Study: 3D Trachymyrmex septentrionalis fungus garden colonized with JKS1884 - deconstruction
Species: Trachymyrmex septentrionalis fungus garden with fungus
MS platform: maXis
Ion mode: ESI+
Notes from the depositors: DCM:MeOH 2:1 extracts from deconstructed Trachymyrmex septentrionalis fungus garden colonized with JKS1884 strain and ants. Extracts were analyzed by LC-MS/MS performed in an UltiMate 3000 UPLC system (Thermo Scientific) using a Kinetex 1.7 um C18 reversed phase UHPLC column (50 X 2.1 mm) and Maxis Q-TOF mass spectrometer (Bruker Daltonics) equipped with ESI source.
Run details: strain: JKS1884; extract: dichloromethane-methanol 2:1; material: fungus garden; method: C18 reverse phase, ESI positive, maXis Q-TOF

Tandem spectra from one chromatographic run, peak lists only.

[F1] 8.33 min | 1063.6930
data <- data.frame(m_z = c(587.3543, 589.3344, 603.3526, 615.3484, 617.3582, 715.4461, 729.4578, 741.4480, 743.4678, 757.4863, 889.5655, 903.5817, 904.5861, 917.5966, 933.5547, 1029.6912, 1061.6810, 1063.6914),
  intensity = c(8, 14, 10, 8, 8, 9, 8, 7, 8, 7, 7, 22, 12, 8, 10, 10, 18, 100))

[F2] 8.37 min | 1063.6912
data <- data.frame(m_z = c(589.3410, 615.3475, 627.3552, 729.4510, 739.4362, 741.4560, 743.4710, 755.4574, 757.4806, 773.4573, 813.4741, 903.5795, 904.5805, 933.5615, 934.5607, 1060.6770, 1061.6752, 1063.6923),
  intensity = c(13, 11, 17, 9, 11, 9, 13, 9, 9, 14, 11, 23, 13, 22, 11, 9, 35, 100))

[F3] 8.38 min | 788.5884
data <- data.frame(m_z = c(138.0922, 145.1007, 156.1040, 184.0735, 185.0766, 245.2260, 257.2264, 273.2199, 274.2299, 274.2523, 275.2360, 290.2476, 291.2488, 292.2582, 300.2900, 308.2587, 464.3684, 574.5153),
  intensity = c(28, 5, 9, 100, 7, 5, 11, 9, 6, 11, 12, 13, 7, 8, 24, 10, 5, 5))

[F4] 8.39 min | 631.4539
data <- data.frame(m_z = c(109.1055, 175.1171, 195.0966, 207.0995, 261.1476, 263.1193, 303.1870, 305.1358, 317.2074, 318.2106, 319.2251, 335.2166, 389.2285, 390.2269, 501.3140, 502.3154, 613.4457, 631.4507),
  intensity = c(7, 10, 8, 44, 7, 8, 8, 17, 71, 17, 16, 8, 13, 7, 100, 23, 9, 21))

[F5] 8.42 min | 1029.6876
data <- data.frame(m_z = c(335.2178, 571.3540, 701.4602, 717.4528, 718.4622, 741.4448, 757.4768, 781.4843, 867.5944, 869.5788, 870.5773, 883.5903, 941.6023, 942.6025, 943.5969, 995.6806, 1027.6696, 1029.6868),
  intensity = c(24, 15, 17, 25, 15, 14, 16, 27, 15, 47, 15, 30, 67, 40, 15, 15, 21, 100))

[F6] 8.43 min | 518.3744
data <- data.frame(m_z = c(249.0671, 305.1295, 306.1331, 361.1914, 362.1950, 363.1982, 417.2540, 418.2577, 473.3174, 474.3219),
  intensity = c(5, 30, 5, 100, 24, 2, 35, 9, 11, 3))

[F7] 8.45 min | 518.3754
data <- data.frame(m_z = c(249.0697, 250.0740, 275.2774, 294.2776, 305.1294, 306.1336, 361.1918, 362.1973, 363.1959, 417.2552, 418.2589, 473.3159, 474.3144),
  intensity = c(11, 2, 2, 2, 47, 7, 100, 20, 4, 43, 11, 13, 3))

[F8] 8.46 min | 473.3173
data <- data.frame(m_z = c(106.0502, 221.1574, 222.1249, 249.0659, 250.0721, 305.1300, 306.1294, 307.1333, 347.2418, 361.1908, 362.2013, 363.2054, 417.2549, 418.2501, 454.4040, 473.3243),
  intensity = c(8, 2, 2, 24, 6, 58, 5, 2, 2, 100, 17, 3, 9, 3, 2, 2))

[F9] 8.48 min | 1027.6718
data <- data.frame(m_z = c(599.3516, 629.3676, 630.3652, 669.3948, 699.4385, 717.4510, 755.4738, 757.4854, 763.4717, 781.4815, 795.4951, 851.5582, 869.5716, 870.5827, 939.5834, 940.5770, 941.5955, 1027.6718),
  intensity = c(36, 71, 38, 47, 36, 45, 38, 47, 38, 94, 35, 48, 67, 37, 67, 46, 74, 100))

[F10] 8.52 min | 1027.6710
data <- data.frame(m_z = c(536.6132, 537.6169, 538.6175, 589.3409, 627.3452, 629.3710, 741.4405, 755.4658, 781.4827, 867.5685, 869.5709, 899.5551, 939.5791, 940.5832, 941.5977, 942.5956, 981.6216, 1027.6711),
  intensity = c(100, 40, 10, 7, 7, 10, 8, 8, 8, 7, 10, 8, 14, 8, 13, 11, 7, 29))

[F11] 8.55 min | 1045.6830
data <- data.frame(m_z = c(335.2141, 617.3622, 629.3685, 633.3602, 641.3632, 645.3771, 717.4526, 729.4428, 741.4543, 743.4575, 767.4693, 785.4720, 786.4880, 873.5722, 957.5919, 958.6016, 1043.6677, 1045.6823),
  intensity = c(27, 26, 27, 30, 29, 25, 33, 35, 35, 29, 33, 45, 26, 53, 49, 26, 38, 100))

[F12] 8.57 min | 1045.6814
data <- data.frame(m_z = c(333.2018, 335.2212, 353.1592, 431.2475, 589.3275, 617.3603, 655.3796, 713.4541, 729.4659, 741.4475, 741.4767, 743.4771, 767.4935, 785.4808, 873.5745, 957.5901, 1043.6732, 1045.6785),
  intensity = c(23, 20, 21, 21, 28, 21, 25, 25, 27, 23, 24, 22, 24, 26, 50, 32, 63, 100))

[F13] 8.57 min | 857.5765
data <- data.frame(m_z = c(273.1833, 335.2186, 411.3592, 429.3727, 430.3753, 449.2463, 543.3313, 545.3416, 617.3680, 641.3666, 727.4464, 728.4501, 729.4515, 769.4908, 811.5757, 812.5845, 855.5648, 857.5804),
  intensity = c(7, 15, 13, 100, 21, 7, 6, 7, 9, 15, 13, 7, 13, 8, 9, 9, 8, 12))

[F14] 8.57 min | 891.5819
data <- data.frame(m_z = c(265.1378, 277.2174, 283.0199, 293.1355, 365.1564, 405.2189, 421.2174, 429.3650, 547.3196, 577.3245, 589.3347, 590.3315, 645.3556, 701.4559, 719.4689, 720.4702, 721.4775, 891.5903),
  intensity = c(27, 27, 62, 30, 32, 25, 23, 24, 22, 26, 98, 30, 21, 20, 100, 54, 23, 28))

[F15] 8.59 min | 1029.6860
data <- data.frame(m_z = c(335.2187, 433.2509, 589.3384, 617.3677, 669.3896, 739.4784, 741.4510, 755.4662, 853.5121, 854.5148, 867.5554, 871.5976, 885.6014, 901.5679, 941.5975, 942.5988, 1027.6736, 1029.6896),
  intensity = c(35, 30, 31, 38, 33, 32, 31, 43, 37, 39, 30, 61, 32, 77, 97, 55, 47, 100))

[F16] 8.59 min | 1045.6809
data <- data.frame(m_z = c(309.1292, 429.3694, 433.2562, 589.3361, 601.3721, 617.3621, 641.3591, 713.4490, 729.4545, 755.4628, 785.4783, 786.4797, 799.4977, 855.5517, 873.5735, 874.5775, 1043.6625, 1045.6825),
  intensity = c(32, 36, 30, 34, 33, 37, 32, 32, 54, 31, 55, 31, 30, 30, 66, 32, 79, 100))

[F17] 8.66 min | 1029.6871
data <- data.frame(m_z = c(335.2186, 557.3411, 589.3594, 629.3688, 643.3843, 683.4449, 685.4645, 699.4493, 717.4567, 741.4565, 781.4881, 783.5032, 853.5038, 869.5758, 871.5909, 941.5996, 942.6041, 1029.6904),
  intensity = c(30, 20, 18, 40, 20, 18, 18, 17, 21, 30, 26, 25, 24, 17, 24, 83, 38, 100))

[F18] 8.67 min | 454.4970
data <- data.frame(m_z = c(161.1306, 215.1795, 282.3146, 284.3286, 300.3247, 301.3283, 302.3332, 397.3758, 452.5179),
  intensity = c(2, 2, 5, 4, 100, 19, 2, 2, 49))

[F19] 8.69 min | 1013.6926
data <- data.frame(m_z = c(433.2551, 725.4610, 741.4877, 755.4747, 755.4981, 769.4843, 783.4995, 797.4954, 813.5198, 837.5106, 871.5707, 883.5691, 885.5715, 907.5892, 925.5995, 926.6036, 1011.6743, 1013.6998),
  intensity = c(15, 19, 25, 18, 17, 19, 15, 19, 16, 16, 17, 17, 21, 17, 57, 38, 25, 100))

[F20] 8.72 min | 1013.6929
data <- data.frame(m_z = c(335.2177, 447.2703, 559.4485, 571.3629, 605.4609, 606.4548, 615.3806, 683.4631, 701.4622, 727.4807, 781.4844, 853.5771, 867.5817, 923.6014, 925.6047, 926.6078, 1011.6791, 1013.6923),
  intensity = c(21, 19, 42, 24, 37, 23, 22, 27, 21, 25, 20, 27, 20, 20, 68, 24, 40, 100))

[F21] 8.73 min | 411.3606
data <- data.frame(m_z = c(109.0678, 131.0879, 143.0847, 157.1043, 159.1158, 175.1140, 185.1338, 253.1943, 271.2036, 324.3265, 352.3941, 353.3969, 384.3383, 393.3459, 394.4389, 395.4415, 397.3410, 398.3477),
  intensity = c(8, 9, 11, 20, 13, 13, 8, 8, 8, 7, 53, 16, 13, 8, 100, 25, 15, 9))

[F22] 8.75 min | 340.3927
data <- data.frame(m_z = c(132.1700, 139.1137, 142.9719, 168.1477, 195.1305, 198.1903, 257.3090, 282.3308, 296.3407, 297.3316, 338.3376, 340.3920),
  intensity = c(1, 1, 1, 1, 1, 1, 1, 1, 3, 1, 13, 100))

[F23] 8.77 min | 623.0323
data <- data.frame(m_z = c(269.9398, 289.9428, 331.9518, 351.9592, 353.9523, 393.9702, 413.9749, 415.9718, 455.9877, 457.9822, 475.9916, 477.9870, 478.9850, 540.0066, 541.0111, 558.0153, 620.7050, 623.0315),
  intensity = c(4, 7, 9, 7, 4, 20, 14, 13, 18, 6, 19, 34, 5, 97, 12, 29, 30, 100))

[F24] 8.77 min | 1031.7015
data <- data.frame(m_z = c(335.2184, 505.2735, 517.3511, 573.3613, 589.3678, 617.3586, 629.3691, 699.4447, 727.4741, 755.4698, 769.4902, 857.5763, 858.5854, 859.5947, 943.6113, 944.6159, 1029.6893, 1031.7035),
  intensity = c(23, 20, 23, 19, 19, 26, 34, 19, 27, 25, 45, 33, 19, 19, 100, 47, 57, 91))

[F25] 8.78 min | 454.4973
data <- data.frame(m_z = c(282.3183, 300.3245, 301.3275, 415.3164, 452.5181),
  intensity = c(5, 100, 17, 3, 18))

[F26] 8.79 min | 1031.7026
data <- data.frame(m_z = c(335.2174, 447.2329, 505.2704, 573.3407, 629.3705, 717.4602, 739.4830, 755.4709, 769.4837, 783.5185, 839.5701, 857.5860, 871.5852, 943.6133, 944.6179, 945.6232, 1029.6869, 1031.6974),
  intensity = c(20, 16, 20, 16, 23, 17, 18, 17, 30, 17, 16, 28, 24, 90, 55, 17, 28, 100))

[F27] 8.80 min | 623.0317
data <- data.frame(m_z = c(269.9333, 289.9418, 331.9528, 351.9620, 393.9709, 413.9776, 415.9731, 455.9896, 457.9846, 475.9931, 477.9895, 478.9881, 540.0074, 541.0104, 558.0189, 559.0204, 620.7067, 623.0336),
  intensity = c(4, 6, 12, 8, 21, 11, 14, 17, 5, 19, 40, 5, 85, 9, 32, 5, 31, 100))

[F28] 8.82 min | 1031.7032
data <- data.frame(m_z = c(335.2222, 589.3305, 629.3652, 683.4470, 699.4538, 741.4547, 755.4679, 783.4997, 813.4791, 853.5839, 871.5937, 872.5928, 873.6047, 901.5693, 943.6140, 944.6148, 945.6182, 1031.7043),
  intensity = c(14, 15, 20, 13, 13, 19, 13, 16, 16, 14, 20, 13, 14, 16, 82, 49, 13, 100))

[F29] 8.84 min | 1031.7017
data <- data.frame(m_z = c(405.2250, 429.2257, 589.3343, 603.3546, 629.3652, 741.4525, 743.4711, 744.4678, 755.4741, 781.4883, 871.5972, 873.6008, 901.5721, 903.5752, 943.6175, 944.6092, 1029.6868, 1031.7021),
  intensity = c(17, 19, 41, 20, 20, 32, 28, 17, 22, 19, 19, 21, 19, 20, 43, 21, 19, 100))

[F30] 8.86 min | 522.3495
data <- data.frame(m_z = c(95.0819, 97.1043, 98.9887, 161.0325, 231.1809, 239.2313, 256.2998, 268.2979, 270.3192, 271.3164, 282.3102, 284.3219, 296.3026, 296.3327, 313.2722, 328.3461, 520.5331, 520.5795),
  intensity = c(31, 20, 20, 24, 24, 41, 27, 63, 100, 36, 24, 35, 23, 34, 32, 34, 20, 70))

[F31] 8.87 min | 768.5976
data <- data.frame(m_z = c(236.1508, 412.2690, 456.3617, 474.3783, 475.3797, 494.3475, 496.3602, 512.3608, 513.3616, 680.5098, 681.5139, 732.5720, 734.5912, 735.5974, 736.6015, 750.5889, 751.5901, 752.6060),
  intensity = c(54, 7, 18, 100, 40, 20, 9, 30, 7, 22, 10, 9, 70, 36, 7, 69, 42, 9))

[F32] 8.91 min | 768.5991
data <- data.frame(m_z = c(236.1494, 456.3677, 474.3802, 475.3822, 476.3919, 494.3456, 496.3613, 512.3593, 513.3594, 528.3896, 680.5092, 681.5044, 732.5757, 734.5920, 735.5997, 750.5872, 751.5951, 752.5906),
  intensity = c(67, 15, 100, 28, 8, 11, 15, 29, 9, 7, 17, 11, 13, 57, 41, 63, 34, 12))

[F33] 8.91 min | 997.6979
data <- data.frame(m_z = c(335.2158, 433.2536, 598.3926, 727.4744, 740.4730, 757.4832, 758.4836, 796.5753, 821.5189, 822.5164, 869.5797, 891.5983, 892.6121, 909.6100, 910.6190, 911.6163, 979.6706, 997.6945),
  intensity = c(29, 20, 14, 18, 14, 37, 16, 19, 42, 17, 18, 40, 23, 100, 68, 18, 15, 49))

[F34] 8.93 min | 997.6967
data <- data.frame(m_z = c(335.2221, 336.2229, 517.3525, 685.4639, 727.4738, 757.4833, 758.4925, 781.4787, 781.5327, 821.5235, 851.5536, 869.5748, 891.5947, 892.5917, 909.6038, 910.6080, 911.6186, 997.7010),
  intensity = c(28, 28, 35, 27, 34, 31, 24, 32, 23, 23, 21, 47, 23, 25, 100, 55, 36, 91))

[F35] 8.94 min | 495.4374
data <- data.frame(m_z = c(95.0907, 97.0704, 105.0735, 123.0398, 123.1189, 137.1367, 165.1641, 242.2818, 268.2971, 270.3208, 301.3181, 319.7927, 336.7760, 338.3694, 408.4521, 492.5626, 493.5660, 495.4433),
  intensity = c(13, 18, 13, 15, 25, 15, 14, 40, 20, 14, 15, 26, 15, 35, 15, 18, 13, 100))

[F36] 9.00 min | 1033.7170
data <- data.frame(m_z = c(335.2239, 589.3357, 699.4522, 701.4551, 729.4652, 730.4527, 743.4683, 769.4925, 771.4967, 859.5923, 860.5914, 873.6099, 874.6182, 903.5784, 904.5869, 1030.6929, 1031.7006, 1033.7164),
  intensity = c(13, 30, 14, 14, 22, 14, 23, 25, 13, 30, 18, 22, 13, 35, 30, 13, 21, 100))

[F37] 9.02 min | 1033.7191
data <- data.frame(m_z = c(571.3203, 589.3365, 601.3337, 653.3583, 729.4734, 739.4568, 741.4642, 743.4706, 744.4753, 757.4950, 859.5916, 860.5872, 873.5998, 903.5821, 904.5816, 905.5962, 1031.6895, 1033.7234),
  intensity = c(13, 20, 17, 12, 20, 13, 14, 30, 13, 12, 16, 12, 14, 37, 22, 13, 19, 100))

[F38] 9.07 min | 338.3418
data <- data.frame(m_z = c(114.1269, 129.0759, 135.0822, 136.1257, 166.8718, 193.0741, 242.1962, 256.2543, 261.0837, 319.3137, 320.3278, 336.1726, 338.3402),
  intensity = c(5, 7, 5, 8, 6, 5, 6, 5, 8, 5, 9, 7, 100))

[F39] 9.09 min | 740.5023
data <- data.frame(m_z = c(262.2502, 453.1808, 479.2339, 500.3869, 509.2458, 535.2963, 536.2957, 565.3087, 583.3188, 591.3591, 592.3605, 639.3760, 647.3557, 647.4200, 648.4258, 649.4276, 695.4374, 696.4429),
  intensity = c(10, 6, 19, 7, 20, 67, 28, 16, 6, 95, 39, 10, 6, 100, 46, 14, 17, 9))

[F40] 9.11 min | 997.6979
data <- data.frame(m_z = c(335.2176, 517.3495, 597.3802, 669.3954, 739.4775, 757.4894, 769.4802, 803.5183, 821.5204, 822.5251, 869.5690, 891.5938, 892.6018, 909.6059, 910.6189, 911.6232, 912.6197, 997.7013),
  intensity = c(40, 23, 29, 39, 35, 23, 24, 31, 100, 44, 31, 50, 37, 88, 46, 73, 31, 39))

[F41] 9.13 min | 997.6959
data <- data.frame(m_z = c(317.2086, 335.2172, 597.3763, 645.4037, 669.3943, 725.4885, 727.4748, 757.4874, 769.4854, 781.4868, 821.5152, 869.5675, 891.6037, 892.5936, 909.6060, 910.6088, 911.6238, 997.7034),
  intensity = c(47, 73, 39, 38, 38, 39, 46, 48, 50, 70, 68, 51, 41, 42, 100, 53, 93, 57))

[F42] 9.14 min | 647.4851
data <- data.frame(m_z = c(209.1142, 211.0584, 223.1302, 247.1277, 303.1562, 335.2170, 335.2487, 391.2445, 407.2713, 421.2968, 518.3879, 531.4039, 559.3966, 560.3961, 561.3975, 629.4674, 630.4808, 647.4822),
  intensity = c(15, 20, 19, 16, 18, 21, 8, 10, 19, 11, 19, 11, 100, 35, 14, 12, 9, 15))

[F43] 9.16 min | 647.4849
data <- data.frame(m_z = c(139.0390, 175.1471, 199.1423, 235.0957, 263.1216, 313.2711, 315.1913, 335.2232, 391.2434, 394.2720, 407.2744, 411.3594, 507.3695, 519.3691, 559.3994, 560.4055, 645.4511, 647.4777),
  intensity = c(19, 19, 17, 26, 19, 19, 16, 18, 16, 21, 36, 28, 29, 100, 57, 20, 36, 48))

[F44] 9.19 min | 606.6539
data <- data.frame(m_z = c(161.1350, 171.1107, 173.0169, 267.2685, 268.2914, 270.3156, 284.3238, 293.2018, 296.3305, 323.3262, 352.3619, 353.4094, 356.3900, 433.3143, 454.4966, 590.6709, 604.6569, 606.6562),
  intensity = c(3, 2, 2, 8, 4, 2, 3, 3, 6, 10, 2, 3, 3, 2, 2, 5, 6, 100))

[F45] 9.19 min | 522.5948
data <- data.frame(m_z = c(95.0877, 109.0990, 137.1019, 145.1054, 173.1259, 239.2383, 268.2941, 270.3136, 284.3229, 296.3352, 312.3594, 328.3482, 352.3932, 355.3976, 356.3752, 445.3709, 520.5727, 522.5931),
  intensity = c(2, 3, 2, 2, 3, 3, 5, 12, 3, 6, 2, 3, 3, 2, 3, 2, 3, 100))

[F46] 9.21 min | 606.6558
data <- data.frame(m_z = c(137.1350, 149.1293, 195.0976, 232.1372, 267.2682, 268.2980, 270.3164, 277.2111, 282.3069, 296.3379, 323.3242, 324.3361, 338.3807, 340.3931, 352.3967, 457.4006, 604.6666, 606.6544),
  intensity = c(3, 2, 2, 3, 11, 6, 3, 2, 3, 7, 8, 3, 3, 3, 7, 2, 4, 100))

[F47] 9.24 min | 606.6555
data <- data.frame(m_z = c(109.1006, 117.0687, 123.1175, 218.9981, 261.2509, 267.2688, 268.2949, 296.3349, 323.3299, 324.3561, 340.4011, 352.3973, 590.6137, 590.6542, 590.6935, 603.4883, 604.6575, 606.6556),
  intensity = c(3, 3, 3, 2, 4, 8, 4, 6, 10, 2, 2, 3, 2, 2, 2, 2, 4, 100))

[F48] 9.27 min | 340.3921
data <- data.frame(m_z = c(97.1018, 98.0959, 109.0998, 240.2253, 270.2715, 306.3028, 323.1163, 340.3910),
  intensity = c(4, 3, 3, 3, 3, 2, 2, 100))

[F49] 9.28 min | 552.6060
data <- data.frame(m_z = c(151.1127, 177.1259, 267.2675, 282.3050, 284.3335, 296.3299, 297.3362, 300.3286, 310.3516, 338.3950, 356.3874, 357.3864, 384.2409, 534.5864, 535.5880, 538.5228, 550.6151, 552.6052),
  intensity = c(4, 4, 23, 5, 8, 65, 15, 10, 4, 4, 20, 8, 4, 9, 5, 4, 100, 92))

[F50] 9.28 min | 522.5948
data <- data.frame(m_z = c(142.1587, 205.1975, 223.0573, 265.2474, 267.2657, 270.3156, 282.3158, 284.3321, 296.3335, 300.3274, 328.3607, 329.3603, 352.3534, 356.3838, 506.5376, 506.5685, 520.5811, 522.5952),
  intensity = c(2, 2, 2, 2, 2, 7, 2, 2, 4, 2, 4, 2, 3, 3, 2, 3, 3, 100))

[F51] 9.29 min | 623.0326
data <- data.frame(m_z = c(268.3009, 289.9424, 300.3257, 331.9554, 333.9484, 351.9590, 393.9714, 413.9750, 415.9725, 455.9855, 475.9929, 477.9876, 478.9914, 540.0058, 541.0089, 558.0159, 620.7060, 623.0303),
  intensity = c(8, 6, 9, 9, 6, 7, 19, 12, 12, 14, 22, 31, 5, 100, 10, 31, 72, 93))

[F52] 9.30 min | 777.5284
data <- data.frame(m_z = c(221.1163, 307.1600, 333.2036, 367.2030, 433.3070, 434.3112, 435.3136, 449.2910, 505.3261, 615.4449, 616.4375, 617.4164, 618.4180, 631.4376, 632.4365, 743.5257, 774.8733, 777.5258),
  intensity = c(4, 3, 8, 5, 100, 25, 7, 4, 9, 8, 5, 37, 17, 12, 5, 5, 4, 25))

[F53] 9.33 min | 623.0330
data <- data.frame(m_z = c(268.3001, 269.9373, 287.9477, 289.9422, 300.3231, 331.9518, 393.9698, 413.9752, 415.9728, 455.9883, 457.9846, 475.9934, 477.9862, 540.0054, 541.0107, 558.0166, 620.7058, 623.0329),
  intensity = c(7, 6, 7, 7, 9, 13, 15, 17, 12, 20, 8, 21, 38, 97, 15, 42, 65, 100))

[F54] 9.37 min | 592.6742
data <- data.frame(m_z = c(284.3293, 310.3111, 340.3888, 356.3857, 357.3926, 590.6609, 592.6739),
  intensity = c(1, 1, 1, 2, 1, 2, 100))

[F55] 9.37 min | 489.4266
data <- data.frame(m_z = c(121.0260, 151.1397, 218.1443, 262.2308, 361.1915, 487.4096, 489.4263),
  intensity = c(5, 2, 3, 3, 2, 65, 100))

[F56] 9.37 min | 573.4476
data <- data.frame(m_z = c(111.0981, 195.1024, 317.2079, 318.2117, 319.2133, 428.3146, 473.3564, 573.4473),
  intensity = c(2, 3, 100, 14, 2, 3, 3, 73))

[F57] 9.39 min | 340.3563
data <- data.frame(m_z = c(95.0855, 114.0913, 123.0401, 138.0632, 182.1923, 206.0060, 242.2513, 252.2576, 256.2713, 322.3456, 323.3495, 340.3561),
  intensity = c(5, 5, 4, 4, 5, 7, 5, 4, 5, 14, 5, 100))

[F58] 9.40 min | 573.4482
data <- data.frame(m_z = c(160.1186, 195.0971, 203.1466, 208.1414, 223.1337, 231.1747, 249.1417, 270.3224, 317.2069, 318.2081, 319.2088, 335.2212, 343.9653, 428.3148, 435.3283, 473.3631, 571.4937, 573.4467),
  intensity = c(4, 8, 6, 5, 4, 4, 6, 4, 100, 16, 5, 5, 4, 10, 4, 5, 5, 70))

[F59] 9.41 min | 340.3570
data <- data.frame(m_z = c(97.0688, 98.0976, 156.1783, 254.2808, 256.2686, 322.3501, 323.3479, 338.3876, 340.3537),
  intensity = c(6, 7, 8, 6, 6, 11, 15, 6, 100))

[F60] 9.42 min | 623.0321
data <- data.frame(m_z = c(289.9423, 300.3233, 331.9530, 333.9413, 351.9594, 393.9710, 413.9765, 415.9733, 455.9860, 457.9847, 475.9942, 477.9877, 540.0058, 541.0046, 558.0176, 559.0202, 620.7057, 623.0326),
  intensity = c(7, 12, 13, 7, 10, 20, 21, 16, 22, 9, 26, 33, 98, 12, 34, 7, 90, 100))

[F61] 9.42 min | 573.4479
data <- data.frame(m_z = c(101.0853, 106.0676, 137.1018, 156.1405, 175.1204, 195.1021, 259.9931, 270.3311, 279.2302, 317.2063, 318.2114, 326.3789, 354.3309, 429.3230, 540.4424, 571.4272, 571.5885, 573.4459),
  intensity = c(8, 8, 7, 8, 8, 19, 7, 9, 8, 100, 25, 9, 7, 7, 8, 7, 8, 84))

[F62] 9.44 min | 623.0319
data <- data.frame(m_z = c(289.9417, 290.9255, 300.3271, 331.9541, 351.9580, 353.9534, 393.9697, 395.9641, 413.9781, 415.9716, 455.9886, 475.9949, 477.9872, 540.0068, 541.0152, 558.0151, 620.7047, 623.0316),
  intensity = c(9, 8, 9, 10, 11, 6, 28, 6, 16, 14, 15, 23, 39, 100, 11, 34, 67, 98))

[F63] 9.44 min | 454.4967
data <- data.frame(m_z = c(282.3137, 300.3256, 301.3291, 302.3365, 338.3716, 356.3849, 357.3901, 400.4173, 452.4766, 452.5167),
  intensity = c(7, 100, 15, 3, 3, 3, 3, 3, 3, 10))

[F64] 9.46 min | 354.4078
data <- data.frame(m_z = c(112.1142, 113.1141, 116.1085, 172.1097, 180.1736, 284.2911, 285.2943, 298.3093, 299.3098, 336.3715, 337.3615, 352.4040, 354.4081),
  intensity = c(1, 1, 1, 1, 1, 4, 1, 1, 1, 4, 1, 1, 100))

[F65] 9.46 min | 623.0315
data <- data.frame(m_z = c(300.3239, 329.9613, 331.9520, 351.9606, 373.9653, 391.9742, 393.9694, 413.9798, 415.9707, 455.9852, 475.9963, 477.9888, 478.9817, 540.0071, 541.0040, 558.0160, 620.7042, 623.0322),
  intensity = c(13, 7, 10, 6, 6, 8, 17, 12, 11, 23, 20, 46, 8, 94, 10, 32, 100, 97))

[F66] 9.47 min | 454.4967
data <- data.frame(m_z = c(155.0249, 280.3074, 282.3156, 298.3051, 300.3251, 301.3255, 338.3725, 400.4164, 452.4503, 452.5168),
  intensity = c(3, 2, 3, 3, 100, 31, 8, 3, 2, 16))

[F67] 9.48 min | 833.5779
data <- data.frame(m_z = c(181.0441, 195.0603, 240.0599, 313.2719, 349.2058, 383.2396, 405.2245, 437.2425, 461.3512, 489.3502, 490.3544, 561.3683, 577.3741, 661.4594, 662.4778, 663.3779, 663.4658, 830.6058),
  intensity = c(9, 8, 9, 8, 11, 8, 11, 8, 9, 14, 11, 8, 10, 100, 34, 8, 15, 10))

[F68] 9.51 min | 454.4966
data <- data.frame(m_z = c(116.1039, 142.1579, 165.1609, 168.1758, 175.1483, 215.1817, 217.1911, 219.2086, 282.3124, 298.3097, 300.3256, 301.3284, 302.3325, 318.9846, 338.3757, 356.3826, 452.4132, 452.5150),
  intensity = c(2, 2, 2, 3, 2, 2, 2, 3, 3, 2, 100, 28, 5, 2, 8, 8, 3, 17))

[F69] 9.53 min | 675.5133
data <- data.frame(m_z = c(119.0899, 173.1203, 175.1517, 223.1316, 247.1335, 281.1309, 303.1556, 335.2237, 356.3877, 363.2889, 397.3622, 435.3010, 491.3578, 546.4158, 577.5203, 587.4268, 588.4352, 589.4375),
  intensity = c(10, 8, 9, 26, 10, 10, 11, 9, 9, 10, 8, 14, 8, 8, 9, 100, 24, 9))

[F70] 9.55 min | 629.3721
data <- data.frame(m_z = c(181.0678, 217.1173, 268.2959, 269.2646, 269.2989, 270.3037, 271.2901, 282.2761, 300.2804, 301.2856, 313.2758, 349.2666, 459.3845, 474.3870, 491.4399, 492.4561, 629.3711),
  intensity = c(4, 6, 5, 4, 4, 5, 4, 4, 5, 8, 5, 6, 4, 4, 7, 4, 100))

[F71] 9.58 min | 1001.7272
data <- data.frame(m_z = c(319.2261, 405.2225, 601.3696, 629.3730, 630.3655, 687.4789, 699.4573, 717.4583, 718.4605, 783.5013, 784.4991, 833.5798, 871.5841, 872.5919, 913.6351, 914.6490, 915.6385, 1001.7313),
  intensity = c(24, 25, 23, 33, 31, 30, 28, 23, 23, 35, 24, 29, 30, 30, 100, 85, 30, 61))

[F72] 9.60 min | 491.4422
data <- data.frame(m_z = c(107.0875, 195.0947, 226.8949, 242.2852, 251.0744, 309.0838, 426.8005, 488.3970, 489.4255, 491.4443),
  intensity = c(4, 3, 8, 3, 4, 4, 5, 3, 27, 100))

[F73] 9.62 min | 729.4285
data <- data.frame(m_z = c(111.0836, 120.9677, 145.0650, 175.1139, 201.1272, 219.0005, 233.1545, 234.1553, 291.0237, 441.2133, 497.2778, 498.2822, 499.2873, 501.3469, 599.3271, 613.4777, 614.4966, 729.4185),
  intensity = c(3, 4, 3, 5, 10, 4, 25, 5, 3, 10, 100, 33, 5, 6, 4, 5, 3, 3))

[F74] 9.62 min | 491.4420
data <- data.frame(m_z = c(109.1057, 191.1405, 242.2776, 256.3034, 341.8465, 416.4403, 431.2816, 452.4834, 488.3996, 489.3168, 489.3690, 489.4253, 491.4466),
  intensity = c(12, 12, 28, 12, 14, 13, 11, 14, 14, 17, 11, 31, 100))
